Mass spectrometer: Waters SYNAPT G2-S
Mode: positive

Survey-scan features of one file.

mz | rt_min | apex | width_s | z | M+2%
690.965 | 8.95 | 1.2e3 | 6 | - | -
575.975 | 8.95 | 1.2e3 | 7 | - | -
823.485 | 8.95 | 1.1e3 | 4 | 1 | -
460.982 | 8.95 | 1.1e3 | 7 | - | -
650.998 | 8.95 | 1.0e3 | 7 | - | -
593.501 | 8.95 | 9.7e2 | 6 | - | -
651.995 | 8.95 | 7.5e2 | 4 | - | -
660.962 | 8.95 | 6.9e2 | 6 | 1 | -
756.979 | 8.95 | 6.6e2 | 4 | 1 | -
826.981 | 8.95 | 6.5e2 | 6 | - | -
711.990 | 8.95 | 6.3e2 | 8 | - | -
766.989 | 8.95 | 6.3e2 | 7 | - | -
794.002 | 8.95 | 6.1e2 | 4 | - | -
710.477 | 8.95 | 5.2e2 | 8 | 1 | -
594.497 | 8.95 | 5.0e2 | 6 | - | -
699.484 | 8.95 | 4.9e2 | 6 | - | -
690.973 | 8.97 | 9.7e2 | 8 | - | -
728.922 | 8.97 | 8.2e2 | 11 | - | -
250.018 | 8.97 | 7.9e2 | 7 | - | -
712.948 | 8.97 | 7.5e2 | 12 | - | -
709.494 | 8.97 | 6.0e2 | 7 | - | -
597.957 | 8.97 | 5.0e2 | 12 | - | -
767.970 | 8.97 | 4.9e2 | 8 | 1 | -
672.593 | 8.99 | 1.3e3 | 9 | 1 | -
730.091 | 8.99 | 1.1e3 | 6 | 2 | -
615.097 | 8.99 | 9.6e2 | 11 | 2 | -
345.989 | 8.99 | 6.7e2 | 7 | - | -
833.452 | 8.99 | 5.4e2 | 9 | 1 | -
843.917 | 8.99 | 5.0e2 | 9 | - | -
845.085 | 9.00 | 9.6e2 | 9 | 1 | -
122.027 | 9.00 | 5.8e2 | 8 | - | -
156.077 | 9.00 | 5.4e2 | 7 | - | -
825.465 | 9.00 | 5.3e2 | 7 | - | -
637.194 | 9.02 | 1.1e3 | 9 | 1 | -
787.587 | 9.02 | 1.0e3 | 10 | 1 | -
505.176 | 9.02 | 9.5e2 | 9 | - | -
127.039 | 9.04 | 1.1e3 | 8 | - | -
730.095 | 9.04 | 9.3e2 | 6 | 1 | -
133.097 | 9.04 | 6.6e2 | 7 | - | -
151.984 | 9.04 | 6.3e2 | 6 | - | -
543.130 | 9.06 | 2.4e3 | 12 | - | -
487.164 | 9.06 | 2.3e3 | 9 | 1 | -
348.069 | 9.06 | 1.6e3 | 5 | - | -
752.188 | 9.06 | 1.2e3 | 10 | 1 | -
374.129 | 9.06 | 1.1e3 | 4 | - | -
557.601 | 9.06 | 6.6e2 | 9 | - | -
737.505 | 9.06 | 5.8e2 | 9 | - | -
527.156 | 9.07 | 2.7e3 | 11 | - | -
375.222 | 9.07 | 5.5e2 | 12 | - | -
192.051 | 9.11 | 7.5e2 | 8 | - | -
363.165 | 9.12 | 2.6e3 | 7 | 1 | -
173.021 | 9.12 | 1.5e3 | 7 | - | -
677.184 | 9.12 | 8.2e2 | 5 | - | -
120.011 | 9.12 | 8.0e2 | 17 | - | -
206.045 | 9.12 | 7.9e2 | 19 | - | -
515.140 | 9.12 | 6.1e2 | 6 | - | -
209.059 | 9.14 | 9.7e2 | 7 | - | -
262.139 | 9.14 | 8.1e2 | 6 | - | -
284.085 | 9.17 | 5.2e2 | 13 | - | -
221.076 | 9.19 | 2.6e3 | 6 | - | -
335.073 | 9.19 | 2.1e3 | 6 | - | -
106.050 | 9.19 | 1.1e3 | 5 | - | -
486.500 | 9.19 | 9.1e2 | 20 | - | -
236.149 | 9.19 | 8.8e2 | 26 | - | -
261.035 | 9.19 | 7.1e2 | 6 | - | -
186.039 | 9.19 | 5.7e2 | 5 | - | -
157.060 | 9.19 | 5.2e2 | 6 | - | -
130.050 | 9.20 | 2.4e3 | 6 | - | -
175.071 | 9.20 | 9.7e2 | 7 | - | -
273.118 | 9.20 | 9.5e2 | 10 | - | -
277.138 | 9.20 | 9.4e2 | 8 | - | -
243.058 | 9.20 | 7.1e2 | 7 | - | -
381.147 | 9.20 | 5.0e2 | 14 | - | -
259.129 | 9.22 | 1.9e3 | 9 | 1 | -
514.532 | 9.22 | 1.3e3 | 52 | - | -
472.155 | 9.22 | 9.3e2 | 4 | - | -
545.112 | 9.22 | 9.0e2 | 4 | - | -
230.076 | 9.22 | 7.0e2 | 6 | - | -
261.143 | 9.22 | 5.1e2 | 12 | - | -
162.112 | 9.24 | 7.2e2 | 18 | - | -
459.474 | 9.24 | 5.3e2 | 16 | - | -
116.070 | 9.26 | 2.4e3 | 9 | - | -
260.087 | 9.26 | 2.0e3 | 5 | - | -
332.145 | 9.26 | 2.0e3 | 6 | - | -
299.149 | 9.26 | 1.7e3 | 23 | - | -
259.139 | 9.26 | 1.1e3 | 8 | - | -
158.092 | 9.26 | 1.1e3 | 6 | - | -
248.087 | 9.26 | 7.7e2 | 7 | 1 | -
328.124 | 9.26 | 7.7e2 | 12 | - | -
114.066 | 9.26 | 7.2e2 | 5 | - | -
533.217 | 9.26 | 7.1e2 | 5 | - | -
233.150 | 9.26 | 7.1e2 | 6 | - | -
426.062 | 9.26 | 6.7e2 | 8 | - | -
147.112 | 9.26 | 6.5e2 | 13 | - | -
421.082 | 9.26 | 6.4e2 | 9 | - | -
144.102 | 9.26 | 5.5e2 | 20 | - | -
408.053 | 9.26 | 5.4e2 | 7 | - | -
158.128 | 9.27 | 2.7e3 | 7 | 1 | -
136.062 | 9.27 | 1.0e3 | 14 | - | -
289.150 | 9.27 | 8.4e2 | 14 | - | -
227.110 | 9.27 | 7.7e2 | 26 | - | -
237.158 | 9.27 | 6.9e2 | 13 | - | -
315.129 | 9.27 | 5.3e2 | 5 | - | -
412.122 | 9.29 | 2.5e3 | 4 | - | -
279.154 | 9.29 | 2.0e3 | 15 | 1 | -
126.055 | 9.29 | 1.7e3 | 49 | - | -
337.170 | 9.29 | 9.5e2 | 16 | - | -
255.105 | 9.29 | 6.9e2 | 24 | - | -
231.060 | 9.29 | 6.5e2 | 11 | - | -
687.193 | 9.29 | 5.3e2 | 7 | - | -
298.096 | 9.31 | 2.5e3 | 11 | 1 | -
255.133 | 9.31 | 2.0e3 | 13 | 1 | -
347.155 | 9.31 | 1.8e3 | 9 | 1 | -
112.050 | 9.31 | 1.0e3 | 6 | - | -
189.087 | 9.31 | 6.5e2 | 5 | - | -
204.087 | 9.31 | 5.2e2 | 5 | - | -
242.076 | 9.31 | 4.9e2 | 9 | - | -
832.238 | 9.32 | 2.0e3 | 92 | - | -
262.103 | 9.32 | 1.4e3 | 6 | - | -
365.105 | 9.32 | 6.3e2 | 7 | - | -
128.070 | 9.32 | 5.8e2 | 13 | - | -
110.060 | 9.32 | 5.4e2 | 10 | - | -
759.219 | 9.34 | 2.3e3 | 242 | 1 | -
303.063 | 9.34 | 1.2e3 | 10 | - | -
257.058 | 9.34 | 1.1e3 | 9 | - | -
321.074 | 9.34 | 1.1e3 | 10 | 1 | -
253.154 | 9.34 | 6.7e2 | 14 | - | -
228.033 | 9.34 | 5.9e2 | 7 | - | -
428.175 | 9.36 | 1.8e3 | 6 | 1 | -
180.102 | 9.36 | 1.7e3 | 10 | 1 | -
275.159 | 9.36 | 8.6e2 | 23 | - | -
313.138 | 9.36 | 7.2e2 | 13 | 1 | -
212.091 | 9.36 | 5.9e2 | 18 | - | -
408.160 | 9.36 | 5.2e2 | 8 | - | -
541.171 | 9.36 | 4.8e2 | 6 | - | -
319.124 | 9.38 | 1.1e3 | 10 | - | -
287.964 | 9.38 | 7.3e2 | 5 | - | -
284.089 | 9.38 | 6.1e2 | 8 | - | -
673.276 | 9.38 | 6.0e2 | 5 | - | -
256.118 | 9.38 | 5.7e2 | 21 | - | -
263.079 | 9.38 | 5.5e2 | 12 | - | -
247.105 | 9.38 | 5.5e2 | 9 | - | -
301.112 | 9.38 | 5.2e2 | 3 | - | -
290.145 | 9.38 | 5.1e2 | 5 | - | -
279.685 | 9.39 | 1.9e3 | 19 | 2 | -
138.055 | 9.39 | 1.1e3 | 29 | 1 | -
185.055 | 9.39 | 6.3e2 | 7 | - | -
246.006 | 9.39 | 5.7e2 | 4 | - | -
292.112 | 9.39 | 5.4e2 | 7 | - | -
686.208 | 9.41 | 6.3e2 | 14 | - | -
200.037 | 9.44 | 1.2e3 | 10 | - | -
285.052 | 9.44 | 8.5e2 | 6 | - | -
264.052 | 9.44 | 8.2e2 | 11 | - | -
270.064 | 9.44 | 7.3e2 | 14 | - | -
489.113 | 9.44 | 5.9e2 | 5 | - | -
450.125 | 9.44 | 5.6e2 | 6 | - | -
218.048 | 9.44 | 4.8e2 | 7 | - | -
182.081 | 9.46 | 2.7e3 | 6 | 1 | -
142.050 | 9.46 | 2.1e3 | 6 | - | -
250.038 | 9.46 | 1.4e3 | 6 | - | -
160.060 | 9.46 | 9.8e2 | 10 | - | -
204.032 | 9.46 | 7.3e2 | 7 | - | -
263.099 | 9.46 | 6.1e2 | 7 | - | -
136.075 | 9.46 | 4.9e2 | 5 | - | -
186.021 | 9.47 | 2.6e3 | 10 | 1 | -
307.059 | 9.47 | 1.9e3 | 5 | - | -
214.016 | 9.47 | 1.5e3 | 6 | - | -
271.038 | 9.47 | 1.4e3 | 5 | 1 | -
124.039 | 9.47 | 1.0e3 | 6 | - | -
610.192 | 9.47 | 9.5e2 | 4 | - | -
268.165 | 9.47 | 9.1e2 | 21 | - | -
458.128 | 9.47 | 7.6e2 | 7 | - | -
100.039 | 9.47 | 5.2e2 | 11 | - | -
180.088 | 9.49 | 2.0e3 | 12 | - | -
152.056 | 9.49 | 2.0e3 | 7 | - | -
410.164 | 9.49 | 9.6e2 | 9 | 1 | -
261.053 | 9.49 | 7.9e2 | 5 | - | -
540.166 | 9.49 | 5.1e2 | 8 | - | -
273.118 | 9.51 | 8.5e2 | 4 | - | -
398.068 | 9.51 | 5.7e2 | 6 | - | -
284.026 | 9.51 | 4.9e2 | 5 | - | -
137.045 | 9.52 | 1.1e3 | 6 | - | -
304.160 | 9.52 | 7.8e2 | 6 | - | -
318.882 | 9.52 | 5.3e2 | 6 | - | -
385.142 | 9.52 | 4.9e2 | 7 | - | -
332.881 | 9.52 | 4.8e2 | 5 | - | -
336.893 | 9.54 | 1.8e3 | 10 | - | -
158.951 | 9.54 | 1.0e3 | 24 | - | -
438.841 | 9.54 | 7.2e2 | 9 | - | -
454.815 | 9.54 | 7.0e2 | 7 | - | -
182.987 | 9.56 | 1.3e3 | 17 | - | -
210.112 | 9.58 | 9.9e2 | 20 | - | -
256.927 | 9.58 | 5.6e2 | 16 | - | -
290.086 | 9.59 | 1.7e3 | 6 | 1 | -
308.097 | 9.59 | 1.0e3 | 11 | - | -
249.082 | 9.59 | 9.8e2 | 10 | - | -
688.167 | 9.59 | 7.0e2 | 7 | - | -
834.227 | 9.59 | 6.4e2 | 8 | - | -
483.120 | 9.59 | 5.4e2 | 4 | - | -
128.034 | 9.61 | 1.3e3 | 5 | - | -
146.045 | 9.61 | 9.2e2 | 11 | - | -
672.194 | 9.61 | 8.2e2 | 5 | - | -
749.278 | 9.61 | 6.6e2 | 8 | 1 | -
277.139 | 9.61 | 6.5e2 | 13 | - | -
213.122 | 9.61 | 5.9e2 | 11 | - | -
462.182 | 9.61 | 5.8e2 | 6 | - | -
470.148 | 9.61 | 5.8e2 | 6 | - | -
283.142 | 9.61 | 5.4e2 | 8 | - | -
249.144 | 9.63 | 1.5e3 | 7 | - | -
819.284 | 9.63 | 1.4e3 | 7 | 1 | -
348.139 | 9.63 | 1.4e3 | 4 | - | -
283.139 | 9.63 | 1.0e3 | 7 | - | -
398.067 | 9.63 | 8.4e2 | 8 | - | -
204.086 | 9.63 | 7.3e2 | 10 | - | -
270.009 | 9.63 | 6.9e2 | 3 | - | -
188.035 | 9.63 | 5.7e2 | 9 | - | -
314.036 | 9.63 | 5.1e2 | 8 | - | -
495.096 | 9.64 | 9.1e2 | 4 | - | -
273.144 | 9.64 | 8.3e2 | 10 | - | -
499.112 | 9.64 | 5.1e2 | 5 | - | -
833.239 | 9.66 | 1.6e3 | 21 | - | -
327.029 | 9.66 | 7.0e2 | 5 | - | -
471.102 | 9.68 | 1.4e3 | 5 | - | -
296.096 | 9.68 | 1.0e3 | 7 | - | -
687.199 | 9.68 | 7.3e2 | 9 | - | -
313.014 | 9.68 | 7.2e2 | 6 | - | -
221.011 | 9.68 | 6.2e2 | 10 | - | -
202.017 | 9.68 | 5.9e2 | 10 | - | -
241.031 | 9.68 | 5.2e2 | 13 | - | -
546.212 | 9.72 | 5.3e2 | 13 | - | -
200.038 | 9.74 | 7.2e2 | 10 | - | -
264.054 | 9.74 | 7.0e2 | 11 | - | -
238.038 | 9.76 | 1.4e3 | 9 | - | -
761.220 | 9.76 | 9.8e2 | 55 | - | -
245.113 | 9.76 | 8.4e2 | 12 | - | -
244.129 | 9.76 | 7.8e2 | 10 | - | -
284.123 | 9.76 | 6.6e2 | 8 | - | -
199.108 | 9.78 | 1.4e3 | 7 | - | -
349.135 | 9.78 | 9.1e2 | 5 | - | -
335.156 | 9.78 | 8.6e2 | 9 | - | -
253.154 | 9.78 | 7.0e2 | 11 | - | -
123.055 | 9.78 | 6.1e2 | 11 | - | -
611.184 | 9.78 | 5.4e2 | 26 | - | -
300.095 | 9.78 | 4.8e2 | 7 | - | -
394.073 | 9.79 | 2.5e3 | 4 | - | -
205.118 | 9.79 | 2.1e3 | 15 | - | -
507.060 | 9.79 | 1.9e3 | 4 | 1 | -
491.086 | 9.79 | 1.5e3 | 4 | - | -
616.255 | 9.79 | 1.0e3 | 10 | - | -
206.045 | 9.79 | 8.9e2 | 22 | - | -
454.155 | 9.79 | 7.4e2 | 5 | - | -
170.081 | 9.79 | 7.2e2 | 19 | - | -
298.053 | 9.79 | 6.7e2 | 6 | - | -
278.087 | 9.79 | 6.0e2 | 7 | - | -
142.086 | 9.79 | 5.0e2 | 7 | - | -
321.128 | 9.79 | 4.8e2 | 6 | - | -
156.065 | 9.81 | 1.3e3 | 33 | - | -
296.097 | 9.81 | 1.1e3 | 14 | - | -
276.154 | 9.81 | 1.0e3 | 9 | - | -
362.368 | 9.81 | 8.8e2 | 12 | - | -
313.139 | 9.81 | 7.6e2 | 18 | - | -
486.502 | 9.81 | 7.3e2 | 30 | - | -
256.117 | 9.81 | 5.0e2 | 16 | - | -
236.148 | 9.83 | 1.0e3 | 18 | - | -
283.129 | 9.83 | 8.9e2 | 9 | - | -
277.150 | 9.83 | 8.5e2 | 11 | - | -
248.140 | 9.83 | 6.0e2 | 7 | - | -
472.142 | 9.83 | 4.9e2 | 8 | - | -
289.150 | 9.85 | 1.2e3 | 10 | 1 | -
192.050 | 9.85 | 1.0e3 | 4 | - | -
496.129 | 9.85 | 8.6e2 | 5 | - | -
189.135 | 9.85 | 8.0e2 | 20 | - | -
259.092 | 9.85 | 7.6e2 | 3 | - | -
130.050 | 9.85 | 6.8e2 | 8 | - | -
241.081 | 9.85 | 6.0e2 | 8 | - | -
148.061 | 9.85 | 5.2e2 | 8 | - | -
413.078 | 9.85 | 5.1e2 | 4 | - | -
128.034 | 9.85 | 5.1e2 | 7 | - | -
136.931 | 9.86 | 1.0e3 | 5 | - | -
561.190 | 9.86 | 4.8e2 | 8 | - | -
361.007 | 9.88 | 2.5e3 | 6 | 1 | -
750.955 | 9.88 | 2.5e3 | 5 | - | -
441.981 | 9.88 | 2.1e3 | 4 | - | -
558.931 | 9.88 | 1.6e3 | 5 | - | -
426.934 | 9.88 | 1.3e3 | 5 | - | -
124.991 | 9.88 | 1.1e3 | 6 | - | -
542.953 | 9.88 | 1.1e3 | 10 | - | -
318.997 | 9.88 | 9.7e2 | 6 | - | -
342.997 | 9.88 | 8.7e2 | 6 | - | -
291.002 | 9.88 | 8.1e2 | 11 | - | -
848.938 | 9.88 | 7.1e2 | 4 | - | -
619.027 | 9.88 | 4.9e2 | 4 | - | -
317.017 | 9.90 | 2.2e3 | 6 | 1 | -
326.994 | 9.90 | 1.7e3 | 4 | - | -
186.991 | 9.90 | 1.6e3 | 6 | - | -
433.991 | 9.90 | 1.3e3 | 7 | 2 | -
393.982 | 9.90 | 1.2e3 | 9 | - | -
576.755 | 9.90 | 1.1e3 | 4 | 2 | -
416.973 | 9.90 | 1.1e3 | 4 | - | -
438.978 | 9.90 | 1.0e3 | 8 | - | -
129.018 | 9.90 | 9.7e2 | 8 | - | -
201.956 | 9.90 | 8.7e2 | 9 | - | -
386.986 | 9.90 | 7.6e2 | 4 | - | -
537.995 | 9.90 | 6.7e2 | 11 | - | -
299.006 | 9.90 | 5.6e2 | 4 | - | -
210.060 | 9.91 | 7.5e2 | 6 | - | -
139.003 | 9.91 | 6.4e2 | 7 | - | -
168.981 | 9.91 | 5.7e2 | 8 | - | -
832.956 | 9.91 | 5.1e2 | 8 | - | -
734.980 | 9.93 | 1.5e3 | 10 | 1 | 39
636.816 | 9.93 | 1.0e3 | 3 | 2 | -
640.930 | 9.93 | 7.3e2 | 7 | - | -
219.133 | 9.93 | 6.3e2 | 15 | - | -
111.009 | 9.93 | 4.9e2 | 13 | - | -
427.001 | 9.95 | 1.1e3 | 11 | - | -
426.003 | 9.98 | 2.1e3 | 7 | 2 | -
303.019 | 9.98 | 1.2e3 | 9 | 1 | -
599.054 | 9.98 | 1.2e3 | 8 | - | -
419.113 | 9.98 | 1.1e3 | 6 | - | -
206.990 | 9.98 | 7.4e2 | 12 | - | -
426.975 | 9.98 | 4.9e2 | 12 | - | -
195.050 | 9.99 | 2.6e3 | 9 | 1 | -
327.019 | 9.99 | 2.3e3 | 9 | 1 | 22
430.498 | 9.99 | 2.1e3 | 6 | - | -
536.497 | 9.99 | 1.8e3 | 4 | 2 | -
477.987 | 9.99 | 1.8e3 | 6 | 2 | -
532.999 | 9.99 | 1.7e3 | 7 | 2 | -
418.013 | 9.99 | 1.7e3 | 6 | 2 | -
322.001 | 9.99 | 1.6e3 | 7 | 2 | -
680.998 | 9.99 | 1.6e3 | 4 | 2 | -
740.008 | 9.99 | 1.6e3 | 4 | - | -
176.019 | 9.99 | 1.5e3 | 9 | - | -
478.986 | 9.99 | 1.4e3 | 7 | 2 | -
419.013 | 9.99 | 1.4e3 | 4 | - | -
148.024 | 9.99 | 1.3e3 | 9 | - | -
127.024 | 9.99 | 1.3e3 | 11 | - | -
436.987 | 9.99 | 1.2e3 | 9 | 2 | -
230.990 | 9.99 | 1.1e3 | 14 | - | -
192.014 | 9.99 | 1.1e3 | 9 | - | -
728.521 | 9.99 | 9.5e2 | 4 | 2 | -
211.045 | 9.99 | 9.3e2 | 9 | - | -
180.975 | 9.99 | 8.8e2 | 14 | - | -
739.007 | 9.99 | 8.7e2 | 4 | 2 | -
574.998 | 9.99 | 8.4e2 | 5 | - | -
405.096 | 9.99 | 8.3e2 | 10 | - | -
437.984 | 9.99 | 7.8e2 | 8 | - | -
816.978 | 9.99 | 7.8e2 | 9 | - | -
339.004 | 9.99 | 7.7e2 | 5 | - | -
633.971 | 9.99 | 7.3e2 | 4 | 2 | -
125.008 | 9.99 | 6.9e2 | 10 | - | -
185.042 | 9.99 | 6.9e2 | 9 | - | -
196.993 | 9.99 | 6.8e2 | 7 | - | -
284.031 | 9.99 | 6.4e2 | 7 | - | -
196.027 | 9.99 | 6.2e2 | 10 | - | -
221.029 | 9.99 | 6.1e2 | 11 | - | -
644.492 | 9.99 | 6.0e2 | 4 | - | -
466.953 | 9.99 | 5.9e2 | 9 | - | -
167.055 | 9.99 | 5.7e2 | 7 | - | -
329.989 | 9.99 | 5.6e2 | 8 | - | -
747.996 | 9.99 | 5.4e2 | 6 | - | -
141.052 | 9.99 | 5.3e2 | 8 | - | -
352.997 | 9.99 | 5.3e2 | 9 | - | -
789.993 | 9.99 | 5.0e2 | 4 | - | -
633.009 | 10.01 | 2.5e3 | 4 | 2 | -
283.029 | 10.01 | 1.9e3 | 10 | - | -
273.045 | 10.01 | 1.8e3 | 9 | - | -
109.013 | 10.01 | 1.8e3 | 9 | - | -
624.951 | 10.01 | 1.7e3 | 9 | 1 | 40
141.040 | 10.01 | 1.7e3 | 8 | - | -
410.988 | 10.01 | 1.6e3 | 7 | 1 | 32
195.013 | 10.01 | 1.5e3 | 8 | - | -
632.008 | 10.01 | 1.5e3 | 4 | 2 | -
535.997 | 10.01 | 1.5e3 | 4 | - | -
101.008 | 10.01 | 1.4e3 | 8 | - | -
143.030 | 10.01 | 1.3e3 | 7 | - | -
625.022 | 10.01 | 1.3e3 | 5 | - | -
169.047 | 10.01 | 1.2e3 | 7 | - | -
125.026 | 10.01 | 1.2e3 | 9 | - | -
195.029 | 10.01 | 1.1e3 | 9 | - | -
838.947 | 10.01 | 1.0e3 | 8 | 1 | 46
323.001 | 10.01 | 1.0e3 | 7 | - | -
140.056 | 10.01 | 9.0e2 | 8 | - | -
585.485 | 10.01 | 8.9e2 | 4 | 2 | -
210.024 | 10.01 | 8.7e2 | 9 | - | -
265.019 | 10.01 | 8.6e2 | 8 | - | -
167.036 | 10.01 | 8.4e2 | 8 | - | -
274.043 | 10.01 | 7.9e2 | 10 | - | -
250.980 | 10.01 | 7.8e2 | 15 | - | -
151.041 | 10.01 | 7.4e2 | 8 | - | -
297.994 | 10.01 | 7.3e2 | 5 | - | -
740.505 | 10.01 | 6.7e2 | 4 | - | -
692.484 | 10.01 | 6.6e2 | 4 | 2 | -
639.995 | 10.01 | 6.4e2 | 4 | 2 | -
153.003 | 10.01 | 6.2e2 | 9 | - | -
168.032 | 10.01 | 5.9e2 | 9 | - | -
215.002 | 10.01 | 5.7e2 | 9 | - | -
298.992 | 10.01 | 4.8e2 | 5 | - | -
144.031 | 10.01 | 4.8e2 | 15 | - | -
296.994 | 10.03 | 1.7e3 | 6 | - | -
213.037 | 10.03 | 1.0e3 | 9 | - | -
